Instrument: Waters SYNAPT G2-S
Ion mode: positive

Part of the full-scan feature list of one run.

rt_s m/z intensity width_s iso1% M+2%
839 839.509 6.1e3 54 - -
839 809.933 5.8e3 56 - -
839 834.248 5.6e3 43 - -
839 809.039 5.5e3 35 - -
839 795.389 5.2e3 26 - -
839 808.992 5.0e3 25 - -
839 809.149 4.4e3 33 - -
839 794.432 4.3e3 68 - -
839 844.826 3.2e3 38 - -
839 763.386 3.1e3 63 - -
839 834.787 2.9e3 30 - -
839 840.343 2.6e3 38 156 -
843 835.310 2.1e4 12 45 24
843 793.489 1.3e4 21 - -
843 770.329 6.1e3 38 - -
843 793.834 6.0e3 35 - -
843 770.421 5.3e3 21 - -
843 840.567 3.7e3 21 - -
843 770.176 2.3e3 47 - -
847 792.735 5.4e3 38 - -
847 808.787 4.7e3 26 - -
847 839.788 4.0e3 33 - -
847 834.932 3.8e3 51 - -
852 836.101 3.8e3 51 - -
852 730.822 3.7e3 21 - -
852 730.729 3.5e3 21 - -
852 842.413 2.6e3 47 - -
855 803.807 6.2e3 17 - -
855 848.356 4.0e3 30 - -
855 803.900 4.0e3 47 - -
855 846.105 3.2e3 33 - -
855 769.142 2.9e3 76 - -
860 661.054 8.7e3 21 - -
860 820.796 7.8e3 17 - -
860 814.671 4.5e3 35 - -
860 838.352 4.1e3 42 - -
860 821.594 3.3e3 22 - -
860 761.211 3.1e3 30 - -
860 845.565 2.9e3 46 - -
864 770.728 1.6e4 21 74 -
864 770.561 1.3e4 30 118 -
864 660.768 1.3e4 25 - -
864 363.115 1.3e4 21 - -
864 660.911 1.1e4 21 - -
864 660.625 1.0e4 21 - -
864 820.996 8.7e3 26 - -
864 325.159 5.7e3 21 - -
864 661.198 4.9e3 17 - -
869 810.050 5.3e3 59 - -
869 835.264 5.2e3 26 - -
869 815.736 3.1e3 38 - -
869 814.156 3.0e3 26 - -
869 763.819 2.8e3 26 - -
873 839.454 4.3e3 35 - -
873 849.547 4.0e3 33 - -
873 794.333 3.6e3 38 - -
873 796.403 3.5e3 21 - -
873 809.847 3.4e3 38 - -
873 849.757 2.9e3 38 - -
873 820.315 2.4e3 42 - -
876 848.418 4.2e3 59 - -
876 818.942 3.9e3 59 - -
876 754.060 3.7e3 21 - -
876 763.660 3.3e3 30 - -
876 842.072 3.0e3 30 - -
876 816.668 2.6e3 38 - -
881 615.345 1.3e4 42 69 -
881 763.316 4.4e3 33 - -
881 763.281 4.1e3 38 - -
881 742.377 3.6e3 25 - -
881 793.804 3.6e3 21 - -
881 830.143 3.3e3 46 - -
881 763.541 2.9e3 35 - -
881 794.202 2.8e3 42 - -
881 802.401 2.7e3 42 - -
881 832.405 2.6e3 21 - -
881 821.962 2.5e3 26 - -
885 761.733 6.0e3 37 64 -
885 816.097 5.1e3 35 - -
885 798.152 4.9e3 30 - -
885 822.192 3.9e3 47 - -
885 798.401 2.9e3 56 - -
890 746.299 1.9e4 21 - -
890 828.968 1.1e4 21 - -
890 828.603 7.2e3 17 - -
890 814.317 7.1e3 42 - -
890 701.354 6.2e3 26 - -
890 816.138 5.8e3 17 - -
890 746.137 5.6e3 17 - -
890 515.764 5.1e3 17 - -
890 760.127 4.9e3 42 - -
890 769.326 4.1e3 59 - -
890 701.664 4.0e3 26 - -
890 762.226 3.8e3 38 - -
890 814.540 3.6e3 43 - -
890 818.052 3.6e3 35 - -
890 823.437 3.6e3 42 - -
890 763.409 3.3e3 30 - -
890 821.018 3.0e3 33 - -
890 825.418 2.8e3 17 - -
890 750.129 2.7e3 26 - -
890 821.674 2.5e3 42 - -
894 814.141 2.4e4 21 - -
894 814.051 2.4e4 21 - -
894 746.378 2.3e4 21 - -
894 814.231 2.1e4 17 - -
894 746.463 1.9e4 21 - -
894 814.328 1.8e4 21 - -
894 813.960 1.8e4 17 - -
894 828.784 1.7e4 17 - -
894 814.415 1.6e4 33 - -
894 746.209 1.5e4 21 113 -
894 828.872 1.4e4 17 - -
894 759.883 1.4e4 17 - -
894 828.691 1.3e4 17 - -
894 829.054 1.2e4 17 - -
894 760.052 1.2e4 12 - -
894 759.800 1.1e4 17 84 -
894 829.147 1.0e4 26 - -
894 689.042 1.0e4 30 - -
894 689.121 9.7e3 17 - -
894 688.965 9.4e3 21 - -
894 746.715 8.6e3 21 - -
894 829.239 8.6e3 21 - -
894 813.869 8.5e3 33 - -
894 828.958 8.1e3 26 - -
894 814.502 7.6e3 21 - -
894 814.597 7.5e3 33 - -
894 689.195 7.3e3 21 - -
894 761.894 6.4e3 30 56 -
894 746.801 5.5e3 16 - -
894 701.586 5.1e3 16 - -
894 701.509 5.1e3 12 - -
894 817.592 4.9e3 33 - -
894 817.678 4.8e3 54 - -
894 817.868 4.7e3 30 - -
894 746.047 4.1e3 26 80 -
894 821.420 4.1e3 26 - -
894 749.963 3.7e3 16 - -
894 843.428 3.1e3 47 - -
894 748.296 3.0e3 38 - -
894 816.055 2.9e3 38 - -
894 794.636 2.7e3 34 - -
894 829.581 2.7e3 43 - -
894 816.419 2.6e3 51 - -
894 769.241 2.6e3 68 - -
899 746.122 6.6e3 21 - -
899 762.066 5.5e3 42 51 -
899 845.970 5.2e3 30 - -
899 846.056 3.4e3 68 - -
899 794.067 3.4e3 25 - -
899 797.900 3.4e3 42 - -
902 508.756 7.4e3 30 53 -
902 746.290 6.0e3 30 169 -
902 613.155 3.5e3 21 - -
902 846.358 2.0e3 21 - -
906 527.733 2.6e3 17 - -
911 317.217 6.7e3 24 - -
911 754.063 3.2e3 17 - -
915 828.082 5.5e3 24 93 -
915 709.928 5.4e3 17 - -
915 828.255 4.0e3 17 - -
915 710.211 3.1e3 12 - -
915 828.587 2.6e3 17 - -
915 412.245 2.0e3 22 - -
915 451.736 2.0e3 17 - -
920 308.217 1.5e3 21 - -
923 832.236 7.7e4 24 79 68
923 118.086 2.4e3 50 - -
923 193.130 2.3e3 33 - -
923 150.112 1.7e3 103 - -
928 100.076 1.8e3 51 - -
932 246.181 2.8e4 46 15 -
932 381.250 2.1e3 24 - -
932 799.611 1.5e3 25 63 -
935 431.085 2.9e3 90 34 -
935 268.977 2.6e3 61 24 -
935 775.620 2.6e3 20 - -
935 504.106 2.4e3 147 - -
935 324.986 1.7e3 90 - -
935 515.535 1.5e3 37 - -
935 773.604 1.5e3 12 55 -
935 284.136 1.5e3 41 - -
940 281.050 2.1e4 177 24 17
940 341.017 1.4e4 176 34 22
940 415.035 8.0e3 181 45 31
940 827.647 5.3e3 20 55 -
940 801.631 5.3e3 24 53 -
940 813.631 4.3e3 20 51 -
940 844.678 3.0e3 12 - -
940 839.642 2.9e3 20 63 -
940 799.620 1.8e3 29 52 -
940 790.624 1.7e3 32 - -
940 209.011 1.4e3 57 - -
944 841.663 9.0e3 29 57 -
944 815.647 8.9e3 25 44 -
944 789.631 5.7e3 25 61 25
944 266.998 5.1e3 111 27 13
944 808.731 4.3e3 25 56 -
944 787.612 2.9e3 29 68 -
944 806.719 1.8e3 29 54 -
944 780.699 1.8e3 25 45 -
944 509.454 1.4e3 34 - -
948 355.069 2.8e4 209 34 22
948 829.662 1.0e4 25 47 -
948 803.647 8.1e3 25 53 16
948 207.032 5.9e3 120 24 -
948 808.738 4.6e3 34 52 -
948 503.105 4.6e3 152 - -
948 794.719 4.4e3 22 49 -
948 326.965 4.4e3 74 28 23
948 820.734 4.3e3 25 50 -
948 430.087 4.3e3 78 - -
948 782.720 3.3e3 29 61 -
948 768.702 2.7e3 25 62 -
948 489.053 2.0e3 78 50 38
948 846.748 2.0e3 17 82 -
948 505.102 2.0e3 78 - -
948 775.606 1.4e3 44 - -
952 843.678 1.5e4 24 46 -
952 817.663 1.3e4 29 49 19
952 822.749 7.9e3 20 49 -
952 796.735 7.1e3 29 52 14
952 848.766 6.5e3 29 62 -
952 523.469 4.0e3 29 32 -
952 834.748 3.9e3 24 59 -
952 549.484 3.3e3 37 43 -
952 563.501 2.0e3 29 28 -
952 575.500 2.0e3 20 45 -
952 400.982 1.9e3 62 - -
952 371.100 1.7e3 66 31 -
952 828.705 1.5e3 17 - -
957 831.678 1.2e4 29 57 22
957 810.749 7.0e3 20 66 13
957 836.766 5.8e3 32 31 -
957 537.484 4.4e3 29 44 -
957 221.084 3.9e3 238 - -
957 837.766 3.6e3 24 - -
957 223.063 2.2e3 91 - -
960 845.694 1.5e4 24 50 19
960 429.087 1.0e4 118 - -
960 824.765 8.5e3 29 49 16
960 551.500 6.4e3 34 41 -
960 577.515 3.8e3 34 44 -
960 603.531 2.5e3 34 57 -
960 565.515 2.4e3 32 42 -
960 297.045 1.5e3 83 - -
960 829.715 1.5e3 20 60 -
964 838.780 4.6e3 25 41 -
964 668.615 1.7e3 78 39 -
969 579.530 2.1e3 41 33 -
981 209.164 1.6e3 24 - -
985 537.487 1.4e3 45 - -
989 371.063 1.8e3 221 - -
989 614.179 1.5e3 74 - -
1006 551.629 4.7e3 118 - -
1009 664.453 2.9e3 261 - -
1021 752.236 1.7e3 25 33 -
1030 762.215 8.1e3 272 37 -
1034 308.185 3.8e3 233 - -
1034 306.305 1.7e3 74 - -
1038 684.199 5.6e4 241 64 48
1043 758.218 6.3e4 251 72 58
1043 613.179 4.1e3 286 - -
1055 133.086 2.0e3 258 - -
1067 125.071 1.8e3 221 - -
1067 309.216 1.6e3 209 - -
1067 242.283 1.4e3 185 - -
1072 324.325 2.2e3 335 29 -
1075 750.522 1.5e3 61 - -
1083 237.196 2.1e3 204 26 -
1083 214.253 1.9e3 246 - -
1087 149.023 1.5e3 278 - -
1095 241.235 1.5e3 295 - -
1100 536.162 6.0e3 286 - -
1100 283.174 1.4e3 208 - -
1104 296.294 1.8e3 320 - -
1104 371.226 1.8e3 226 - -
1104 689.203 1.4e3 20 - -
1107 268.263 3.1e3 320 - -
1112 184.180 1.4e3 91 - -
1124 327.200 2.1e3 221 - -
1124 343.295 1.5e3 244 - -
1141 614.177 1.9e3 209 - -
1153 170.165 1.7e3 91 - -
1157 139.123 1.6e3 118 - -
1164 368.424 1.8e3 229 - -
1164 227.183 1.5e3 249 - -
1169 752.231 2.8e3 167 - -
1169 706.130 1.5e3 172 - -
1186 261.130 1.5e3 204 - -
1206 723.508 1.5e3 151 - -
1222 705.133 1.4e3 20 47 -
1287 706.125 1.5e3 20 - -
1358 815.648 1.4e3 29 - -
1407 829.658 1.5e3 169 - -
1411 497.228 1.7e3 32 - -
1415 845.683 1.5e3 46 - -
1419 831.677 1.9e3 66 - -
1476 664.459 1.5e3 29 - -
